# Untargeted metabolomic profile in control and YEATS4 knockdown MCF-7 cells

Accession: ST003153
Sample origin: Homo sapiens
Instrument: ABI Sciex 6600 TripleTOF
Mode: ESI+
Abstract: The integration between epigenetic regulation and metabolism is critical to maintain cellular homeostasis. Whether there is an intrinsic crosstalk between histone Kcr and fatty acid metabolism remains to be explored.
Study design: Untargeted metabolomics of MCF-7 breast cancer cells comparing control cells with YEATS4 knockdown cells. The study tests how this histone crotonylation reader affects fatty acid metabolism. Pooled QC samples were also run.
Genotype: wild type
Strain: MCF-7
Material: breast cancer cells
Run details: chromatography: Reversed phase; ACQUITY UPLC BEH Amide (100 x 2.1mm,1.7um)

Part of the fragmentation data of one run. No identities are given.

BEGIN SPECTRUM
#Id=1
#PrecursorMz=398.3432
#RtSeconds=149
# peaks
(85.030,9999)
(398.342,3794)
(60.083,984)
(339.265,426)
(144.107,312)
END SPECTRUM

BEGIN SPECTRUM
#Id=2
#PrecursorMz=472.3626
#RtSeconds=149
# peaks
(472.358,9999)
(398.345,6503)
(85.030,6020)
(93.073,813)
(136.069,813)
(339.270,813)
(55.055,542)
(60.088,542)
(67.056,542)
(79.058,542)
END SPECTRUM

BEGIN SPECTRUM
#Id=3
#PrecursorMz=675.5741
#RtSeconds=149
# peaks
(184.079,9999)
(675.573,1088)
(86.100,285)
(104.111,285)
(472.376,285)
END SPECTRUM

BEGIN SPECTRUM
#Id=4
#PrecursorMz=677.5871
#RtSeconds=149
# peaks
(184.079,9999)
(677.591,1284)
(675.569,264)
END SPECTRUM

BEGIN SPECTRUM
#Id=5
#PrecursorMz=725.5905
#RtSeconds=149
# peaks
(725.593,9999)
(666.515,4035)
(184.079,1794)
(542.510,1398)
(677.580,966)
(86.101,242)
(98.008,242)
(108.135,242)
(178.958,242)
(182.986,242)
END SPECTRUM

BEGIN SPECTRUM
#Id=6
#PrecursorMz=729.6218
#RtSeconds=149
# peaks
(184.079,9999)
(725.597,2883)
(729.615,1894)
(666.505,837)
(542.514,335)
(670.534,335)
(711.624,335)
END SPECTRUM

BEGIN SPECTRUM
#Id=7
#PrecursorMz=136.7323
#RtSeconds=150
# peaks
(120.043,9999)
(93.030,1202)
(95.048,629)
(92.027,588)
(119.041,528)
(67.031,378)
(110.058,344)
(68.034,275)
(66.019,253)
(65.017,218)
END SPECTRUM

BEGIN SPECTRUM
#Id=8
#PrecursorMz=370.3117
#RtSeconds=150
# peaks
(120.040,9999)
(85.032,4692)
(137.072,3962)
(370.311,1488)
(93.035,1191)
(95.047,893)
(119.041,893)
(136.065,893)
(55.031,595)
(56.033,595)
END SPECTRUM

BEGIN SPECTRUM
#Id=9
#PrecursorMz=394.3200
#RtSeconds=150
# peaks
(44.050,9999)
(85.030,3999)
(136.061,3999)
(377.294,3999)
(45.056,1999)
(87.888,1999)
(104.088,1999)
(108.863,1999)
(110.075,1999)
(113.061,1999)
END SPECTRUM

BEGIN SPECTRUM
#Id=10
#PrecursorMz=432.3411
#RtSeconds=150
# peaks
(432.347,9999)
(184.077,7763)
(86.100,1677)
(125.003,1677)
(136.064,1677)
(69.070,1119)
(97.035,1119)
(197.234,1119)
(45.034,559)
(60.084,559)
END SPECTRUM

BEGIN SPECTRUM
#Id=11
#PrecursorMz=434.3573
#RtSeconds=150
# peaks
(434.360,9999)
(86.099,2055)
(184.079,1669)
(125.003,1518)
(60.083,489)
(71.074,123)
(166.067,107)
(98.989,72)
(432.342,58)
END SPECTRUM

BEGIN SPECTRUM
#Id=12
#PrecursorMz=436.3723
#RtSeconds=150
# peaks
(436.372,9999)
(434.357,3747)
(125.005,2534)
(86.099,2387)
(184.083,1651)
(60.084,414)
(166.065,150)
(71.074,120)
(98.987,90)
END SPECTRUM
